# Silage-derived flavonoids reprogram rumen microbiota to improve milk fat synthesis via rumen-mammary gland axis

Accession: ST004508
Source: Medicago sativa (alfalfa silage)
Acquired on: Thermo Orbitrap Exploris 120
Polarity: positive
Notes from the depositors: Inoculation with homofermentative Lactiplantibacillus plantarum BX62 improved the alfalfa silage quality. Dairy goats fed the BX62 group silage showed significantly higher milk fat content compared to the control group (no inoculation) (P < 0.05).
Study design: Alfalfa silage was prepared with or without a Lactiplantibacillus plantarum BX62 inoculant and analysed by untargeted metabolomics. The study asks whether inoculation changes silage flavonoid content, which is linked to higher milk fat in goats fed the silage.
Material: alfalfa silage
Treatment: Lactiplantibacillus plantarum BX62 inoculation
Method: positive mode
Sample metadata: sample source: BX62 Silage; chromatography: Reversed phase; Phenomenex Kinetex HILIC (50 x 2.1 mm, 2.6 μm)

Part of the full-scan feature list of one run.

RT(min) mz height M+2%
3.18 350.196 3.2e6 -
3.18 339.122 2.9e6 -
3.18 301.071 2.8e6 -
3.18 73.532 2.4e6 -
3.18 623.188 1.8e6 -
3.18 234.206 1.7e6 -
3.19 609.231 6.2e6 7
3.19 241.142 5.6e6 -
3.19 287.055 5.1e6 -
3.19 471.090 3.2e6 -
3.19 327.144 2.6e6 -
3.19 135.117 1.7e6 -
3.19 373.128 1.5e6 -
3.19 424.255 1.5e6 -
3.19 82.537 1.3e6 -
3.19 389.159 9.4e6 -
3.19 632.261 3.5e6 -
3.19 286.165 2.0e6 -
3.19 345.133 1.8e6 -
3.19 803.288 1.6e6 -
3.19 319.115 1.4e6 -
3.19 271.129 1.3e6 -
3.20 326.232 9.4e6 -
3.20 235.133 7.7e6 -
3.20 217.122 7.3e6 -
3.20 306.191 6.2e6 -
3.20 271.154 5.1e6 -
3.20 399.272 4.0e6 -
3.20 427.157 2.9e6 -
3.20 345.145 2.5e6 -
3.20 577.204 2.1e6 -
3.20 219.174 2.1e6 -
3.20 422.202 1.7e6 -
3.20 464.301 1.5e6 -
3.20 446.221 1.3e6 -
3.21 829.182 5.5e6 13
3.21 537.213 2.1e6 -
3.21 409.208 1.7e6 -
3.21 352.121 1.5e6 -
3.21 355.223 2.0e6 -
3.21 111.020 1.6e6 -
3.21 401.288 1.5e6 -
3.22 637.226 2.8e6 -
3.22 430.280 1.4e6 -
3.22 320.160 1.3e6 -
3.22 431.189 1.3e6 -
3.23 85.076 4.9e6 -
3.23 255.120 4.9e6 -
3.23 322.201 3.5e6 -
3.23 466.207 3.3e6 -
3.23 471.163 2.2e6 -
3.23 681.277 2.0e6 -
3.23 835.313 1.8e6 -
3.23 351.108 1.5e6 -
3.23 453.344 1.4e6 -
3.23 87.091 1.3e6 -
3.23 545.127 9.1e6 6
3.23 540.171 6.4e6 -
3.23 266.107 3.7e6 -
3.23 397.256 3.5e6 -
3.23 665.281 3.4e6 -
3.23 426.285 3.4e6 -
3.23 282.149 3.0e6 -
3.23 369.118 2.5e6 -
3.23 178.083 2.1e6 -
3.23 623.161 2.1e6 -
3.23 378.248 1.6e6 -
3.23 561.100 1.5e6 -
3.23 355.117 1.5e6 -
3.24 454.316 6.9e6 -
3.24 799.172 4.2e6 13
3.24 245.138 3.5e6 -
3.24 348.203 3.1e6 -
3.24 299.183 2.3e6 -
3.24 325.107 2.2e6 -
3.24 259.016 2.1e6 -
3.24 366.213 1.8e6 -
3.24 217.990 1.7e6 -
3.24 400.270 1.7e6 -
3.24 257.175 1.3e6 -
3.25 417.154 5.4e6 -
3.25 462.286 4.3e6 -
3.25 348.184 4.2e6 -
3.25 343.117 4.0e6 -
3.25 408.224 3.6e6 -
3.25 414.285 3.0e6 -
3.25 204.124 2.1e6 -
3.25 376.198 1.7e6 -
3.25 232.136 7.4e6 -
3.25 833.299 6.1e6 -
3.25 233.121 5.2e6 -
3.25 271.060 4.9e6 -
3.25 351.202 2.0e6 -
3.25 272.129 1.8e6 -
3.26 314.138 5.1e6 -
3.26 565.207 1.8e6 -
3.26 594.367 1.8e6 -
3.26 631.106 1.6e6 -
3.26 643.239 1.4e6 -
3.27 371.149 5.3e6 -
3.27 583.217 4.0e6 -
3.27 605.199 3.2e6 -
3.27 179.070 1.8e6 -
3.27 281.136 1.6e6 -
3.27 411.191 4.0e6 -
3.27 310.164 3.7e6 -
3.27 446.276 2.1e6 -
3.27 265.104 2.0e6 -
3.27 623.189 2.0e6 -
3.28 383.204 6.3e6 -
3.28 357.133 4.0e6 -
3.28 341.194 2.9e6 -
3.28 440.300 2.4e6 -
3.28 536.264 2.3e6 -
3.28 677.282 2.3e6 -
3.28 278.161 2.0e6 -
3.29 219.101 5.6e6 -
3.29 469.147 1.8e6 -
3.29 448.211 1.7e6 -
3.29 533.358 1.7e6 -
3.29 265.179 1.6e6 -
3.29 283.190 1.5e6 -
3.29 237.109 1.3e6 -
3.29 319.128 2.1e6 -
3.29 380.229 1.9e6 -
3.29 561.122 1.5e6 -
3.29 280.154 1.4e6 -
3.30 354.191 7.6e6 -
3.30 663.266 7.0e6 -
3.30 271.130 3.5e6 -
3.30 376.173 3.4e6 -
3.30 161.132 2.1e6 -
3.30 519.202 2.0e6 -
3.30 359.196 1.7e6 -
3.30 137.096 1.6e6 -
3.30 291.120 1.5e6 -
3.30 358.237 1.3e6 -
3.30 548.264 1.2e6 -
3.31 269.136 5.7e6 -
3.31 344.207 2.6e6 -
3.31 992.414 2.4e6 34
3.31 317.102 1.6e6 -
3.31 245.138 3.5e6 -
3.31 325.143 2.1e6 -
3.31 337.143 1.4e6 -
3.32 227.127 9.1e6 -
3.32 301.118 7.4e6 -
3.32 283.094 5.7e6 -
3.32 355.154 5.5e6 18
3.32 428.300 4.1e6 -
3.32 209.117 3.8e6 -
3.32 285.167 3.4e6 -
3.32 313.162 3.3e6 -
3.32 191.106 2.9e6 -
3.32 456.332 2.8e6 -
3.32 262.165 2.5e6 -
3.32 641.293 1.3e6 -
3.32 593.186 1.3e6 -
3.33 303.050 7.5e6 -
3.33 207.138 7.4e6 -
3.33 392.191 6.6e6 -
3.33 397.162 5.7e6 -
3.33 413.121 3.4e6 -
3.33 333.144 2.8e6 -
3.33 355.127 2.7e6 -
3.33 769.161 1.8e6 -
3.33 413.136 1.8e6 -
3.33 328.248 1.8e6 -
3.33 327.158 1.8e6 -
3.33 416.301 1.3e6 -
3.33 342.227 1.3e6 -
3.34 362.253 7.2e6 -
3.34 293.172 3.9e6 -
3.34 384.186 1.6e6 -
3.34 359.148 1.4e6 -
3.35 448.306 6.8e6 -
3.35 509.144 5.4e6 -
3.35 251.163 4.5e6 -
3.35 541.189 4.2e6 -
3.35 630.281 3.3e6 -
3.35 536.234 3.2e6 -
3.35 450.227 3.0e6 -
3.35 446.290 2.8e6 -
3.35 312.253 2.0e6 -
3.36 233.153 2.6e6 -
3.36 501.196 2.2e6 -
3.36 557.163 1.8e6 -
3.36 535.108 1.8e6 -
3.36 552.208 1.3e6 -
3.36 1105.541 4.3e6 36
3.36 265.143 2.3e6 -
3.36 829.181 2.2e6 -
3.36 265.104 2.2e6 -
3.36 303.099 1.9e6 -
3.36 337.068 1.6e6 -
3.36 555.204 1.2e6 -
3.37 251.126 5.8e6 -
3.37 229.122 3.0e6 -
3.37 679.297 2.2e6 -
3.37 201.127 1.4e6 -
